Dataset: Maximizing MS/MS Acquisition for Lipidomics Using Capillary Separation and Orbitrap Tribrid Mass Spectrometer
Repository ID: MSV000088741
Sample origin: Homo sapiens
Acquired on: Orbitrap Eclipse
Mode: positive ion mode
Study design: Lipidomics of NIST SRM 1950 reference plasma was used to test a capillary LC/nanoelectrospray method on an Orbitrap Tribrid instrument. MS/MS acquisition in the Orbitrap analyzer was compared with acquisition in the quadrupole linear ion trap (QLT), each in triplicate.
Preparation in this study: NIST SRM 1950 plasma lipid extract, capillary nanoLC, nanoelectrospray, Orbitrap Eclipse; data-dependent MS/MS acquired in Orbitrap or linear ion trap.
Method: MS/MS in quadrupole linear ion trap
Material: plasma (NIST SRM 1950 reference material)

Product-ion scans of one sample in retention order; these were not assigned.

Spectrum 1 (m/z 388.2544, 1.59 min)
-----
81.0170(35)
101.0460(53)
111.0330(82)
123.0141(29)
129.0911(100)
130.0931(31)
147.0480(53)
149.0020(38)
170.0130(30)
222.9931(61)
224.9801(32)
226.9111(66)
227.8970(42)
228.8990(65)
239.0731(46)
247.8750(54)
261.2120(32)
299.0881(29)
301.0820(50)
328.9531(29)
344.1740(41)
356.0760(68)
-----

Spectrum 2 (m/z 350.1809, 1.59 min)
-----
56.9170(40)
97.0881(28)
99.0611(58)
113.0491(57)
121.0791(22)
133.1240(53)
143.0321(23)
145.1820(28)
146.9660(41)
148.1190(41)
148.8711(24)
160.0641(31)
170.1481(21)
170.9650(100)
194.9220(34)
202.0121(33)
209.1061(39)
214.2700(22)
229.0251(46)
229.7611(21)
230.2441(55)
321.9211(30)
-----

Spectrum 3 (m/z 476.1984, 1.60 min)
-----
150.1300(32)
166.9940(59)
168.0641(35)
169.0200(37)
223.0090(62)
224.9730(41)
225.9571(47)
226.8470(65)
228.1331(46)
239.1620(39)
240.1601(40)
240.9960(80)
241.9910(42)
296.0000(31)
297.0490(33)
297.9271(51)
300.2421(26)
301.0490(68)
302.1580(100)
370.0580(33)
371.0410(42)
372.1291(91)
-----

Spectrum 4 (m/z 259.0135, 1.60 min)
-----
54.9070(46)
56.9450(37)
68.9600(31)
86.0160(41)
95.0451(30)
99.0581(40)
101.0630(35)
111.0301(65)
121.0901(23)
128.9910(43)
133.1400(24)
135.0650(17)
156.8951(22)
158.9690(94)
174.9481(56)
182.7990(21)
184.9140(29)
189.2051(28)
197.0431(42)
213.0480(48)
214.9610(100)
241.2080(25)
-----

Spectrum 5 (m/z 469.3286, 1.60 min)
-----
86.0520(71)
98.9310(39)
100.0910(56)
141.9980(100)
210.0840(72)
211.1790(40)
226.0880(43)
227.1470(74)
244.1970(47)
269.2330(42)
284.1780(72)
325.1320(44)
329.2700(40)
330.3450(39)
331.9231(99)
332.3670(33)
336.1870(40)
354.0870(38)
356.1170(32)
380.0110(42)
425.2050(46)
432.7671(35)
-----

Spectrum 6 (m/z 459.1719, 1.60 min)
-----
72.9710(34)
90.9860(19)
148.9610(73)
149.9580(43)
166.7960(16)
167.1301(34)
168.0180(51)
208.8911(10)
221.1160(47)
222.1670(47)
225.0201(78)
226.0870(62)
239.1271(80)
240.0040(51)
281.9190(11)
282.2200(11)
295.9150(15)
298.8800(39)
299.2430(18)
300.0050(100)
370.0680(9)
441.7130(10)
-----

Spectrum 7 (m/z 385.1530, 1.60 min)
-----
56.9990(11)
71.0210(12)
73.0120(20)
90.9940(15)
101.0720(27)
111.0261(76)
129.1050(100)
147.0400(54)
148.8761(24)
222.9871(13)
224.9020(15)
225.9421(18)
227.0530(39)
228.0240(16)
240.0601(10)
241.1401(22)
241.8560(13)
247.1471(15)
284.9580(15)
298.9120(12)
300.1710(10)
354.9290(15)
-----

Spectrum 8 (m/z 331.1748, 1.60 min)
-----
56.9830(6)
72.9920(6)
80.9330(5)
82.9840(4)
89.0010(3)
91.0060(9)
92.0840(4)
99.0350(100)
108.0820(30)
109.0801(5)
116.9760(4)
176.8640(10)
177.1950(4)
219.1440(3)
228.9131(9)
238.0710(4)
242.2121(3)
256.1620(4)
271.0731(9)
285.1371(3)
302.9711(4)
313.1541(5)
-----

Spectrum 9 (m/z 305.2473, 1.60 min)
-----
54.8921(7)
56.8960(5)
69.0190(55)
70.9961(3)
73.0871(5)
81.0510(4)
89.0520(4)
98.9891(19)
99.9891(4)
111.0841(100)
113.0350(21)
117.1301(4)
142.0870(3)
143.1350(7)
174.8550(4)
199.2461(6)
215.1341(7)
221.9250(3)
225.2510(5)
255.9681(3)
258.1130(3)
286.0230(3)
-----

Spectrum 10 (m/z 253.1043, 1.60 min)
-----
57.0080(69)
66.9630(14)
68.9630(20)
81.0080(21)
84.9810(23)
95.1210(30)
96.9970(26)
98.9560(100)
109.0731(29)
113.0610(24)
123.0800(37)
135.0071(15)
136.9710(15)
141.1250(78)
146.9391(14)
151.0850(17)
179.1090(36)
195.1821(15)
197.0480(99)
211.2161(14)
225.0960(25)
235.1660(16)
-----

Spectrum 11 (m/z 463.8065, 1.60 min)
-----
73.0030(12)
91.0510(10)
149.0241(6)
150.1220(4)
166.9420(14)
223.1381(11)
340.8710(4)
342.9431(10)
358.9510(8)
359.3721(7)
360.0680(17)
360.9950(100)
395.9661(3)
405.8380(5)
407.6650(19)
408.0921(4)
425.8851(14)
426.3741(3)
428.9441(7)
431.1090(22)
446.9481(6)
452.3190(4)
-----

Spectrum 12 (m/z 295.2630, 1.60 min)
-----
57.0051(5)
73.0041(21)
90.9840(20)
225.0470(100)
227.0070(16)
-----

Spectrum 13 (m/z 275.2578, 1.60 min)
-----
70.9641(83)
81.0930(22)
88.9771(29)
97.1160(33)
105.0411(81)
109.0641(90)
125.0751(22)
129.1151(27)
130.9560(23)
133.0571(20)
135.1531(58)
137.1320(41)
149.1050(34)
159.1341(38)
161.1880(19)
173.0320(32)
187.0441(47)
188.8200(19)
200.9110(48)
201.2340(100)
248.8530(24)
257.0970(59)
-----

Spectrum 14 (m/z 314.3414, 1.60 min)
-----
54.9751(73)
57.0290(5)
68.9170(2)
79.0950(4)
80.9861(34)
91.0950(100)
92.0090(68)
99.0760(10)
107.0840(2)
111.0370(2)
149.0130(46)
149.9601(30)
153.0531(4)
225.1230(85)
226.1440(5)
-----

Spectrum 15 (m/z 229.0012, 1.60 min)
-----
57.9180(14)
66.9421(14)
69.0380(33)
70.9830(17)
83.0760(23)
89.0811(15)
95.0460(22)
101.0390(100)
106.9591(17)
108.1020(39)
109.0520(71)
115.0630(28)
121.9990(19)
123.9591(16)
130.0081(22)
147.8190(14)
155.0671(19)
176.9940(18)
183.8851(14)
194.9090(27)
202.0601(40)
212.2180(26)
-----

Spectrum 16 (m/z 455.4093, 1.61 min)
-----
85.0250(21)
109.0440(22)
125.1420(14)
167.0790(76)
189.1080(22)
212.7890(20)
213.1280(19)
218.7980(23)
225.7460(16)
231.0220(100)
235.1920(58)
260.0520(14)
264.8231(17)
276.8931(32)
280.1130(17)
311.2710(22)
339.1840(16)
380.1561(28)
383.3260(42)
398.3591(27)
411.0600(16)
413.2560(46)
-----

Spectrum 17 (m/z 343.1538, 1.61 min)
-----
56.9520(9)
70.9310(12)
72.0440(6)
73.0170(52)
75.0450(11)
91.0611(44)
93.1271(8)
96.9540(8)
99.1281(6)
100.9370(15)
105.0640(54)
133.0251(8)
143.0280(7)
162.9371(100)
201.9991(21)
219.9440(35)
225.8470(6)
272.9650(8)
282.3210(6)
297.1551(6)
325.2760(13)
326.9191(25)
-----

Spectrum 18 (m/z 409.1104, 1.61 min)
-----
101.9801(29)
135.9881(35)
138.1090(27)
146.8941(33)
167.1400(28)
177.0620(42)
184.7840(26)
200.2470(31)
219.0900(49)
228.1231(47)
229.0730(73)
229.9940(71)
245.9031(29)
252.8980(44)
272.0500(100)
290.0640(26)
350.9810(54)
359.9700(24)
375.2930(34)
392.0721(35)
392.9711(28)
397.1560(26)
-----

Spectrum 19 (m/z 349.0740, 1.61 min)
-----
56.9170(23)
59.0280(8)
69.0410(5)
99.0071(13)
111.1291(9)
113.1411(12)
121.0111(12)
125.1531(5)
133.1120(9)
147.0630(100)
148.9930(29)
151.0951(6)
181.9650(7)
199.1200(9)
228.7971(48)
229.1600(21)
230.0150(6)
241.2360(5)
271.1170(13)
303.1731(7)
312.9150(5)
331.0770(6)
-----

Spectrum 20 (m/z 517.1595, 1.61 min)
-----
73.0271(19)
91.0240(17)
93.1241(10)
200.9550(9)
210.8350(9)
221.1510(93)
224.9050(82)
225.2060(46)
225.8250(9)
227.0820(21)
239.0630(100)
269.2211(8)
295.1611(36)
298.7921(19)
354.7830(12)
358.7410(7)
369.4530(6)
387.1681(22)
435.1561(7)
449.0491(10)
461.3481(8)
470.9530(8)
-----

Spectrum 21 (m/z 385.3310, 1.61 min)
-----
73.0731(16)
91.0771(15)
99.0340(12)
149.0101(20)
166.9880(21)
221.0870(40)
225.0760(100)
227.0430(16)
239.0420(47)
281.0191(3)
295.0830(14)
299.0351(27)
312.9900(4)
-----

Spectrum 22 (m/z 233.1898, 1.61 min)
-----
51.0110(18)
57.0130(100)
58.9130(66)
80.9240(19)
82.9870(28)
86.8691(18)
121.1500(40)
123.0260(23)
131.0050(26)
135.0330(29)
136.8560(20)
145.0260(79)
148.9310(18)
159.0841(60)
162.8990(57)
172.9290(23)
175.0961(18)
176.9611(38)
187.0440(27)
190.8400(25)
197.1171(20)
215.1820(99)
-----

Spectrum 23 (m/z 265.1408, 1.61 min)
-----
54.9141(42)
57.0360(100)
58.9891(78)
68.9790(76)
80.9760(38)
82.9631(61)
95.1150(43)
97.0620(39)
109.0930(60)
111.0710(45)
121.0290(43)
123.0170(44)
133.1191(43)
135.1380(36)
136.9501(34)
138.9370(41)
149.0480(78)
176.9480(46)
218.9241(34)
223.0880(39)
224.0991(52)
247.0870(43)
-----

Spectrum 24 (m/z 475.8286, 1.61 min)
-----
73.0411(10)
91.0191(9)
149.0441(50)
167.0150(38)
221.0630(75)
223.1250(7)
225.0070(71)
227.0480(11)
238.1741(2)
239.0891(100)
281.0550(14)
284.9761(3)
295.1280(89)
298.9481(73)
313.0130(14)
313.3450(5)
355.0560(14)
369.1211(73)
-----

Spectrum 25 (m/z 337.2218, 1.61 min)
-----
56.9240(59)
58.9570(50)
71.0290(26)
80.9730(24)
87.0830(83)
97.0290(30)
105.0150(28)
107.0230(24)
122.9871(17)
136.9631(18)
151.0531(24)
175.1161(17)
179.0260(18)
203.1571(41)
218.9131(22)
222.1700(18)
234.8891(21)
249.0060(17)
268.9061(21)
278.9411(18)
280.9841(18)
319.1720(100)
-----

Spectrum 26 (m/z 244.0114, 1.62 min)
-----
54.9450(83)
57.9860(2)
72.9821(23)
83.0731(100)
84.9581(9)
110.9921(2)
112.0130(6)
113.8971(2)
121.0260(2)
132.0670(6)
141.0020(3)
157.9841(5)
159.9760(29)
163.0670(3)
168.9781(3)
170.0070(7)
180.1940(3)
188.0210(6)
213.8540(3)
216.0080(9)
225.8081(2)
226.1910(9)
-----

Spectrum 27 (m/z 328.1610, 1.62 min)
-----
73.0280(10)
85.1130(4)
91.0380(9)
95.1020(4)
96.9671(4)
98.9450(21)
125.0700(5)
142.1460(4)
152.9971(5)
154.0680(4)
186.9840(3)
195.0700(4)
221.0331(72)
225.0500(26)
230.1171(7)
233.0840(5)
234.2880(5)
239.0600(100)
251.9660(4)
257.0240(3)
293.1920(5)
310.0821(11)
-----

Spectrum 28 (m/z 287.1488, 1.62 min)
-----
54.9930(23)
57.0311(9)
65.0110(10)
68.9760(57)
72.9471(14)
81.0720(10)
85.1060(9)
99.0130(100)
111.1320(37)
113.0020(7)
117.1051(14)
124.9021(22)
147.1290(9)
161.8980(27)
171.0480(11)
187.1221(11)
215.0000(11)
218.0851(8)
222.8801(8)
225.0231(10)
269.1041(17)
270.9651(11)
-----

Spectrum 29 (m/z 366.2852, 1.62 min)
-----
56.9111(100)
58.9640(31)
86.9970(6)
98.9731(9)
101.0410(49)
115.0811(13)
116.9151(14)
146.1810(6)
149.1920(8)
154.8230(7)
156.8720(7)
163.8460(6)
202.0151(6)
202.9031(12)
210.8431(8)
213.1820(7)
250.2360(7)
261.2220(8)
266.0760(7)
331.0360(5)
331.4041(10)
348.2040(12)
-----

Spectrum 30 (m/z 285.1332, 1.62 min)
-----
54.9880(52)
56.9521(37)
62.9110(17)
81.0121(19)
88.0240(63)
89.0851(20)
99.0210(100)
125.0710(29)
142.1000(59)
143.0330(95)
144.0730(82)
159.8810(49)
160.8610(16)
170.0181(16)
172.0701(20)
215.9620(37)
225.0690(17)
243.9850(24)
249.1160(18)
267.1730(16)
268.9380(52)
271.0211(28)
-----

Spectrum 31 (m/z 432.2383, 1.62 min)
-----
72.9851(6)
89.0851(10)
90.9901(8)
99.0120(17)
119.0750(100)
135.0111(29)
176.9820(11)
187.2291(6)
211.7761(3)
274.9361(4)
323.2631(3)
331.7101(3)
346.2590(5)
355.7420(4)
361.1450(3)
361.9091(7)
362.2670(5)
373.1020(4)
387.9960(6)
396.1600(4)
413.8270(4)
414.2620(16)
-----

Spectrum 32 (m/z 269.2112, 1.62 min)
-----
54.9421(32)
56.9270(6)
68.9791(3)
81.0270(5)
83.0581(4)
97.1360(2)
99.0451(100)
125.1131(2)
209.0590(2)
-----

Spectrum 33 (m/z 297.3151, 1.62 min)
-----
54.9821(28)
56.9160(19)
68.9670(7)
72.9411(22)
74.9511(4)
79.0161(4)
80.9750(11)
83.1050(8)
91.0201(18)
93.0120(8)
97.0940(9)
109.0700(4)
111.0760(6)
167.0160(4)
209.1780(4)
224.9890(36)
226.0721(17)
227.0311(100)
229.1070(13)
279.0921(6)
281.0550(12)
282.9520(17)
-----

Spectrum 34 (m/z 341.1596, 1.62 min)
-----
55.0550(9)
57.0050(16)
70.9491(7)
73.0180(100)
74.0800(17)
74.9660(5)
83.0740(11)
90.9461(72)
92.0540(24)
97.0410(5)
99.0760(71)
100.0970(48)
140.1200(5)
142.0491(9)
191.1360(6)
201.0020(5)
210.0871(5)
267.8871(6)
269.9720(6)
271.1990(6)
325.8260(18)
326.1900(26)
-----

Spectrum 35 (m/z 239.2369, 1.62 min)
-----
44.9070(31)
54.9780(6)
56.9260(20)
68.9690(6)
70.9781(6)
73.0841(42)
81.0201(7)
85.0970(7)
88.9800(25)
91.0011(52)
93.1191(6)
95.0050(11)
97.0530(6)
105.0140(24)
123.0811(18)
130.0280(7)
133.0600(14)
137.0721(8)
162.9771(9)
166.9210(7)
179.0521(7)
221.1131(100)
-----

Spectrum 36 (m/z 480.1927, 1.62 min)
-----
120.0890(28)
149.0031(45)
151.1751(77)
222.9240(36)
224.0391(28)
224.9740(26)
226.2621(33)
226.9970(100)
237.0820(22)
241.1350(27)
282.7570(31)
287.2471(36)
297.0291(77)
299.0640(52)
301.1021(56)
301.9960(34)
303.1260(67)
320.8230(29)
371.1160(40)
373.0271(98)
412.2390(26)
443.8750(23)
-----

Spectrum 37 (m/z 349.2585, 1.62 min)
-----
56.9770(19)
82.9820(5)
97.0700(5)
98.8591(4)
113.0650(6)
119.0120(8)
131.0521(6)
147.0311(100)
149.1210(8)
161.0040(3)
188.8840(4)
203.1400(3)
209.0220(4)
212.8900(4)
225.0291(6)
228.7361(9)
229.1260(3)
241.1450(4)
260.7891(3)
272.1291(4)
289.0121(6)
331.2780(8)
-----

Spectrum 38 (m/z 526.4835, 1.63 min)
-----
71.9940(45)
90.9991(44)
134.8431(65)
161.0070(52)
164.8291(41)
214.0960(37)
274.0901(100)
309.0441(41)
322.8060(42)
331.7330(77)
345.1611(47)
361.0440(55)
385.2570(76)
394.7610(38)
399.0770(48)
409.6880(45)
436.2180(41)
458.7160(38)
473.6550(41)
480.3560(43)
508.5070(47)
517.8160(73)
-----

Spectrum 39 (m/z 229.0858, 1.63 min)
-----
54.9280(15)
56.9310(4)
67.0030(4)
69.0500(20)
70.9511(3)
72.9150(3)
83.0590(8)
88.0481(6)
89.0970(3)
95.1200(6)
100.0660(100)
105.1160(6)
108.0290(40)
109.0850(4)
111.1051(4)
114.1130(12)
115.0340(13)
122.9700(3)
142.1030(3)
150.9890(5)
173.0641(4)
183.0920(4)
-----

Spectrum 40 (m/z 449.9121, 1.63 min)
-----
91.0331(52)
98.9940(100)
208.9210(58)
209.2390(34)
210.9350(55)
252.0081(18)
260.2060(17)
284.7550(17)
285.1161(29)
318.7700(18)
320.9170(18)
321.2400(16)
322.8000(49)
354.9590(40)
355.3000(70)
359.0860(20)
362.3490(20)
393.6831(20)
408.3280(18)
411.4931(23)
415.2471(34)
432.9010(21)
-----

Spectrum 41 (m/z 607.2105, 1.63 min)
-----
73.0171(32)
91.1130(17)
132.8970(18)
149.0160(40)
149.9541(23)
220.8630(22)
221.2290(27)
221.9100(19)
225.0271(98)
226.0761(35)
238.8230(50)
239.1580(100)
239.8170(31)
260.9140(18)
281.0530(36)
291.7860(16)
294.8740(24)
299.0470(30)
299.9430(20)
369.9980(27)
449.3830(28)
542.1480(22)
-----

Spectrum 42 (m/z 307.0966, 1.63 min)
-----
54.9690(15)
56.9490(31)
58.9221(25)
88.9201(16)
90.9540(26)
95.0120(11)
98.9820(10)
101.1040(100)
119.0160(13)
121.1020(56)
122.1131(37)
149.0030(14)
150.9051(14)
192.0431(19)
205.9680(16)
213.0850(58)
214.0250(62)
214.8380(10)
249.0860(14)
266.9200(17)
272.8050(9)
290.2050(27)
-----

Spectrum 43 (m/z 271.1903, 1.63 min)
-----
54.9680(32)
56.9771(40)
69.0021(18)
71.0651(29)
83.0690(18)
88.0510(53)
95.0650(31)
97.1030(23)
121.1291(24)
123.1130(31)
130.0240(46)
135.1360(20)
142.0630(100)
147.1910(18)
159.1531(23)
172.9900(22)
189.0150(20)
200.8840(18)
201.2591(18)
225.0381(21)
228.9590(77)
253.1291(34)
-----

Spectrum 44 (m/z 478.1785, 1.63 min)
-----
148.9500(66)
151.1010(18)
167.0080(42)
168.9880(29)
221.0741(67)
222.0580(22)
223.1050(82)
225.0330(82)
226.1280(41)
227.0250(96)
239.0531(75)
240.0410(43)
241.1390(97)
295.0930(38)
296.0790(18)
297.0360(81)
299.0460(50)
299.9540(35)
301.0780(78)
315.0520(18)
370.1181(17)
371.1060(100)
-----

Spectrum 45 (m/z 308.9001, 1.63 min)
-----
56.9231(11)
58.8881(100)
62.8960(3)
82.9890(2)
91.0090(5)
99.0630(2)
101.0120(3)
107.1181(3)
116.9371(7)
121.1590(3)
123.1120(10)
125.1010(3)
139.1690(3)
144.1450(3)
172.9260(3)
192.0790(2)
206.9250(3)
250.9631(6)
273.1080(3)
281.1301(2)
290.7840(4)
291.2721(4)
-----

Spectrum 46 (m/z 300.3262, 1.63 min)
-----
56.9840(100)
83.0821(18)
85.9920(22)
89.0150(32)
97.0600(11)
101.9900(16)
106.9740(14)
109.0610(17)
111.0291(19)
123.1110(27)
133.0260(41)
141.0390(12)
182.9510(13)
184.0560(19)
196.9371(15)
237.1331(17)
247.2680(18)
254.1000(16)
265.2330(39)
281.7960(41)
282.1500(44)
283.1721(16)
-----

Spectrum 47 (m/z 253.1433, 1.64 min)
-----
55.0070(22)
57.0340(57)
68.9140(32)
81.0061(25)
83.0230(25)
84.9801(17)
95.0910(34)
97.0261(37)
98.9570(87)
105.0080(15)
108.9941(20)
111.0240(32)
121.1160(21)
122.9800(40)
137.0240(22)
141.0420(84)
147.0500(19)
151.0620(25)
179.0590(38)
197.1210(100)
217.1091(30)
235.0951(17)
-----

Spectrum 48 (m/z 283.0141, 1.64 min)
-----
54.9181(11)
88.0881(32)
142.0520(100)
-----

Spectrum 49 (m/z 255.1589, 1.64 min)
-----
55.0040(39)
57.0020(100)
69.0230(81)
71.0660(24)
80.9150(31)
83.0360(63)
95.0561(28)
96.9910(27)
98.9270(40)
106.9921(19)
109.0291(20)
111.0780(36)
123.1210(25)
135.1700(16)
149.1741(18)
176.9900(18)
181.1571(22)
199.1320(24)
209.0621(18)
218.9580(16)
227.0750(19)
237.0350(65)
-----

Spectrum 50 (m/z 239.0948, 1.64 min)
-----
58.9260(12)
72.9450(25)
73.9960(19)
91.0141(42)
92.0390(22)
94.9790(9)
97.0060(7)
103.0770(16)
104.9381(12)
110.1081(8)
111.0550(13)
113.8431(7)
124.0590(25)
130.1721(9)
133.0270(7)
155.9991(9)
158.0500(15)
167.0090(9)
169.8710(14)
184.2200(13)
198.0201(8)
222.0051(100)
-----

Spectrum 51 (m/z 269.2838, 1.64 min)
-----
54.9981(35)
57.0230(13)
68.9330(9)
71.0531(3)
81.0640(5)
83.0210(6)
85.1050(4)
95.0060(3)
97.0730(5)
99.1031(100)
109.0241(4)
135.1611(2)
213.0480(3)
226.8881(2)
251.0180(5)
-----

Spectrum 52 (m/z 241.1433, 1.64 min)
-----
54.9840(48)
56.9241(66)
69.0361(53)
73.0020(24)
80.9761(21)
83.0410(31)
86.0051(24)
94.9911(42)
109.0781(29)
111.0980(25)
113.0570(30)
123.0870(21)
124.9680(23)
153.0991(19)
156.9390(40)
158.9910(31)
167.0481(20)
181.0820(21)
196.9341(100)
199.0980(26)
213.0271(36)
223.0360(49)
-----

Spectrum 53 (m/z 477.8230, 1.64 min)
-----
92.0650(31)
133.1180(38)
149.0390(35)
221.1670(52)
222.2190(52)
223.2540(38)
226.0271(100)
227.9981(41)
239.9641(80)
295.9861(66)
297.1341(78)
298.2200(90)
302.0370(78)
315.9501(31)
355.8110(32)
357.1840(35)
365.1280(37)
371.0170(80)
372.1501(70)
429.8291(58)
433.1190(33)
436.7870(44)
-----

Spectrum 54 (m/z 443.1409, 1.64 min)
-----
57.0341(6)
81.0860(2)
121.1021(5)
139.0780(14)
149.1050(3)
185.1700(28)
203.0681(100)
220.9870(2)
222.0200(2)
239.1880(4)
240.0600(4)
315.2220(3)
-----

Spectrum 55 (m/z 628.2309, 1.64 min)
-----
148.8220(25)
149.1540(31)
169.1890(25)
221.0700(40)
222.1190(34)
222.9610(83)
224.2001(21)
225.0630(64)
227.0131(68)
238.9290(100)
241.0190(51)
243.0110(31)
295.1640(20)
296.9880(20)
298.2860(27)
299.0620(86)
300.8700(39)
315.0001(23)
357.1651(20)
371.0380(64)
373.0070(51)
628.2380(33)
-----

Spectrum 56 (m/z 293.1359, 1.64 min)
-----
58.9250(11)
71.0691(6)
81.1090(6)
93.0070(4)
95.0070(8)
101.0480(100)
107.0391(4)
109.0640(7)
121.1240(9)
123.0640(10)
132.9821(4)
148.9920(23)
153.1521(4)
163.0121(6)
165.0721(4)
167.0570(4)
189.1240(4)
220.9861(5)
235.2121(4)
257.2711(5)
274.8680(5)
275.2131(8)
-----

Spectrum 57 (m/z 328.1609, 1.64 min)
-----
56.9890(3)
96.9110(2)
98.9591(100)
129.0260(5)
175.0030(12)
176.9960(6)
187.1271(5)
221.0871(4)
222.0600(18)
224.9130(5)
226.0650(4)
238.8610(3)
239.2170(5)
240.0491(13)
252.9601(3)
311.2200(3)
-----

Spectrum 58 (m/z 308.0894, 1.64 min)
-----
54.9631(7)
58.9160(19)
72.9820(11)
90.9451(7)
101.0180(100)
115.0491(24)
117.0840(15)
120.9441(34)
122.0710(8)
129.0091(10)
150.9470(6)
158.1591(7)
162.9460(7)
171.0850(10)
172.0790(9)
212.8790(7)
213.9940(18)
221.0080(12)
221.9300(7)
251.2630(6)
289.9840(11)
291.0871(11)
-----

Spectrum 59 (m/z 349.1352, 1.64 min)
-----
56.9730(24)
114.1030(13)
145.0710(14)
146.9921(100)
149.0531(19)
160.8440(7)
164.9941(12)
172.9061(6)
184.9960(7)
208.2291(7)
209.1351(6)
227.0500(7)
229.0220(20)
264.2620(8)
270.9320(14)
277.1011(10)
302.9370(6)
313.8900(8)
319.1530(6)
320.9940(6)
330.9780(10)
331.3270(12)
-----

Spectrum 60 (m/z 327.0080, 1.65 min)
-----
90.9580(15)
98.9240(25)
154.0030(6)
205.0530(2)
221.0591(83)
222.9880(5)
224.9170(33)
226.8821(5)
232.8341(3)
234.1340(10)
238.2701(7)
239.0990(100)
309.7900(3)
310.1781(3)
311.0150(3)
-----

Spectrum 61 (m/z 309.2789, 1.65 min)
-----
56.9581(12)
58.9221(100)
71.0150(3)
109.1091(2)
117.0501(7)
122.9210(9)
175.0451(3)
207.0150(2)
212.9600(2)
249.1460(3)
291.2170(4)
-----

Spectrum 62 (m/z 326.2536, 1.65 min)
-----
44.9770(6)
56.9690(26)
59.0411(100)
71.0420(25)
86.1030(14)
88.0280(19)
89.0850(14)
100.0990(6)
117.1220(17)
121.0040(43)
133.0381(7)
152.9860(7)
165.1361(9)
168.8090(6)
172.8750(7)
175.1451(8)
183.0490(14)
209.0601(9)
252.2611(6)
265.9910(15)
307.8510(8)
308.3720(8)
-----

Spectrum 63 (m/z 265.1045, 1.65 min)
-----
56.9370(100)
69.0530(68)
72.9200(36)
79.0231(36)
80.9741(70)
95.1240(67)
107.0460(68)
109.0750(97)
133.1470(28)
145.0780(35)
149.0660(69)
162.9670(35)
174.9531(30)
176.7840(31)
177.1691(43)
189.1830(25)
204.0570(24)
205.2390(37)
209.0871(41)
218.9711(31)
229.1551(31)
246.9570(64)
-----
